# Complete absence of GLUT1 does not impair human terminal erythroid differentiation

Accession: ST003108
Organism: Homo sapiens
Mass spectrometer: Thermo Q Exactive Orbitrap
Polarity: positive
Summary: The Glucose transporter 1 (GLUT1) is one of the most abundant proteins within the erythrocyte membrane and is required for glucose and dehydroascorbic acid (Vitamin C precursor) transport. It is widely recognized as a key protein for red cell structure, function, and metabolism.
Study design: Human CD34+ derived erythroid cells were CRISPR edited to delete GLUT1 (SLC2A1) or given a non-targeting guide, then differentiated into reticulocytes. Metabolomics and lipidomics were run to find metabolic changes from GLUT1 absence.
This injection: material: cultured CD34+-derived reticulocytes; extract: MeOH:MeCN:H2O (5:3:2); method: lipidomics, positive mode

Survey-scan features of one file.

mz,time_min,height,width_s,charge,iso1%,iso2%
299.1495,4.65,3.2e4,74,-,-,-
302.1962,4.65,2.9e4,63,-,-,-
245.1383,4.65,2.9e4,65,-,-,-
193.0860,4.65,2.9e4,60,-,-,-
180.1383,4.65,2.8e4,8,-,-,-
316.2120,4.65,2.7e4,16,-,-,-
313.2372,4.65,2.6e4,8,-,-,-
140.1070,4.65,2.5e4,8,-,-,-
249.1487,4.65,2.5e4,12,-,-,-
251.1278,4.67,1.6e5,100,-,-,-
204.0197,4.67,1.3e5,73,-,-,-
193.0065,4.67,1.3e5,65,-,-,-
360.2083,4.67,8.1e4,90,-,-,-
486.2758,4.67,7.6e4,80,-,-,-
137.0961,4.67,7.5e4,109,-,-,-
288.0659,4.67,7.4e4,67,-,-,-
202.0924,4.67,7.2e4,47,-,-,-
211.1329,4.67,6.7e4,102,-,-,-
210.0842,4.67,6.3e4,103,-,-,-
197.1174,4.67,5.5e4,98,-,-,-
702.3997,4.67,4.4e4,81,-,-,-
213.1122,4.67,4.4e4,93,-,-,-
363.2529,4.67,4.2e4,93,-,-,-
225.1485,4.67,4.2e4,98,-,-,-
291.0832,4.67,4.1e4,61,-,-,-
281.1747,4.67,3.9e4,102,-,-,-
207.1381,4.67,3.6e4,95,-,-,-
177.0910,4.67,3.3e4,77,-,-,-
159.1169,4.67,3.2e4,86,-,-,-
257.1681,4.67,3.1e4,89,-,-,-
404.2279,4.67,2.8e4,17,-,-,-
498.2491,4.67,2.6e4,20,-,-,-
165.1275,4.67,2.6e4,61,-,-,-
327.1801,4.67,2.5e4,13,-,-,-
357.1908,4.67,2.4e4,7,-,-,-
399.2492,4.67,2.3e4,20,-,-,-
460.2896,4.67,2.1e4,10,-,-,-
190.1074,4.69,6.1e4,78,-,-,-
392.2281,4.69,4.1e4,86,-,-,-
243.1232,4.69,3.4e4,65,-,-,-
505.0829,4.69,3.4e4,57,-,-,-
468.3898,4.69,3.0e4,65,-,-,-
332.2066,4.69,2.9e4,61,-,-,-
339.1802,4.69,2.9e4,57,-,-,-
244.1543,4.69,2.7e4,46,-,-,-
231.1591,4.69,2.6e4,9,-,-,-
467.2431,4.69,2.5e4,9,-,-,-
259.1903,4.69,2.4e4,9,-,-,-
194.1540,4.69,2.3e4,9,-,-,-
348.2016,4.71,4.4e4,84,-,-,-
469.0924,4.73,7.5e4,40,-,-,-
678.3634,4.73,6.6e4,87,1,43,-
430.2589,4.73,6.6e4,91,-,-,-
470.0900,4.73,5.3e4,48,-,-,-
471.0884,4.73,5.1e4,46,-,-,-
416.1554,4.73,2.4e4,9,-,-,-
225.2091,4.75,1.7e5,63,-,-,-
256.1842,4.75,8.4e4,108,-,-,-
227.2062,4.75,5.7e4,57,-,-,-
451.1193,4.75,4.6e4,34,-,-,-
304.2999,4.75,4.6e4,102,-,-,-
343.2955,4.75,4.2e4,48,-,-,-
435.1418,4.75,4.1e4,46,-,-,-
224.0260,4.78,1.9e5,5,-,-,-
236.0725,4.78,1.5e5,5,-,-,-
263.1602,4.78,1.5e5,6,-,-,-
206.9920,4.78,1.3e5,5,-,-,-
279.1480,4.78,1.3e5,6,-,-,-
211.1935,4.78,1.3e5,52,-,-,-
239.1062,4.78,1.2e5,5,-,-,-
226.0228,4.78,1.1e5,6,-,-,-
180.1019,4.78,1.0e5,56,-,-,-
216.9813,4.78,9.9e4,8,-,-,-
208.9908,4.78,9.0e4,5,-,-,-
236.0122,4.78,7.3e4,6,-,-,-
263.0915,4.78,6.3e4,12,-,-,-
175.9547,4.78,6.1e4,5,-,-,-
218.1066,4.78,5.4e4,5,-,-,-
277.1692,4.78,5.1e4,5,-,-,-
218.0699,4.78,5.1e4,38,-,-,-
166.0863,4.78,4.7e4,91,-,-,-
277.2848,4.78,4.6e4,38,-,-,-
244.0606,4.78,4.4e4,8,-,-,-
213.1906,4.78,4.0e4,52,-,-,-
298.3469,4.78,3.9e4,98,-,-,-
164.0919,4.78,3.0e4,5,-,-,-
260.0567,4.78,2.4e4,9,-,-,-
263.1704,4.80,2.0e5,6,-,-,-
260.1171,4.80,1.9e5,6,-,-,-
216.0279,4.80,1.9e5,6,-,-,-
244.1394,4.80,1.8e5,6,-,-,-
160.0168,4.80,1.8e5,8,-,-,-
180.0453,4.80,1.6e5,6,-,-,-
181.0281,4.80,1.6e5,5,-,-,-
216.0530,4.80,1.6e5,6,-,-,-
200.0958,4.80,1.5e5,6,-,-,-
221.2224,4.80,1.5e5,6,-,-,-
158.9725,4.80,1.3e5,8,-,-,-
160.0065,4.80,1.3e5,6,-,-,-
217.1113,4.80,1.2e5,5,-,-,-
217.0118,4.80,1.1e5,14,-,-,-
219.1268,4.80,1.0e5,6,-,-,-
260.1537,4.80,9.9e4,5,-,-,-
157.9909,4.80,9.5e4,5,-,-,-
179.0477,4.80,9.0e4,6,-,-,-
211.0124,4.80,8.8e4,6,-,-,-
237.0631,4.80,7.7e4,5,-,-,-
215.9834,4.80,7.0e4,6,-,-,-
241.0861,4.80,6.7e4,6,-,-,-
368.4252,4.80,6.4e4,6,-,-,-
172.9757,4.80,6.3e4,9,-,-,-
205.1105,4.80,6.2e4,6,-,-,-
236.0426,4.80,5.0e4,47,-,-,-
177.0799,4.80,4.5e4,5,-,-,-
176.9831,4.80,4.4e4,48,-,-,-
185.0075,4.80,3.3e4,5,-,-,-
144.9834,4.80,2.6e4,9,-,-,-
327.2716,4.80,2.5e4,5,-,-,-
182.0222,4.82,1.9e5,6,-,-,-
202.9942,4.82,1.4e5,6,-,-,-
143.9809,4.82,1.1e5,6,-,-,-
239.9777,4.82,1.0e5,4,-,-,-
365.1055,4.82,9.8e4,5,-,-,-
142.9912,4.82,9.7e4,6,-,-,-
159.9700,4.82,9.4e4,6,-,-,-
176.9967,4.82,9.1e4,5,-,-,-
175.9853,4.82,8.7e4,6,-,-,-
184.0177,4.82,8.4e4,6,-,-,-
216.0168,4.82,7.7e4,5,-,-,-
380.1830,4.82,7.5e4,5,-,-,-
129.1024,4.82,5.7e4,4,-,-,-
127.1231,4.82,4.6e4,72,-,-,-
240.0277,4.82,2.8e4,5,-,-,-
215.2231,4.84,2.0e5,5,-,-,-
129.1388,4.84,1.9e5,5,-,-,-
431.3873,4.84,1.8e5,5,-,-,-
280.9542,4.84,9.9e4,6,-,-,-
231.2180,4.84,9.0e4,5,-,-,-
782.5686,4.84,7.3e4,6,1,48,-
188.1758,4.84,6.8e4,4,-,-,-
145.0971,4.84,6.6e4,4,-,-,-
257.2334,4.84,5.7e4,4,-,-,-
760.5844,4.84,5.6e4,5,-,-,-
616.1766,4.84,5.5e4,9,-,-,-
414.2696,4.84,3.5e4,6,-,-,-
424.2184,4.84,2.9e4,8,-,-,-
132.1331,4.84,2.4e4,8,-,-,-
164.9205,4.86,1.7e5,6,-,-,-
186.9955,4.86,1.5e5,9,-,-,-
226.9879,4.86,5.6e4,6,-,-,-
362.9572,4.86,3.8e4,5,-,-,-
433.2545,4.86,2.4e4,5,-,-,-
473.2645,4.86,2.0e4,5,-,-,-
231.0838,4.86,1.9e4,5,-,-,-
205.0651,4.88,5.5e4,6,-,-,-
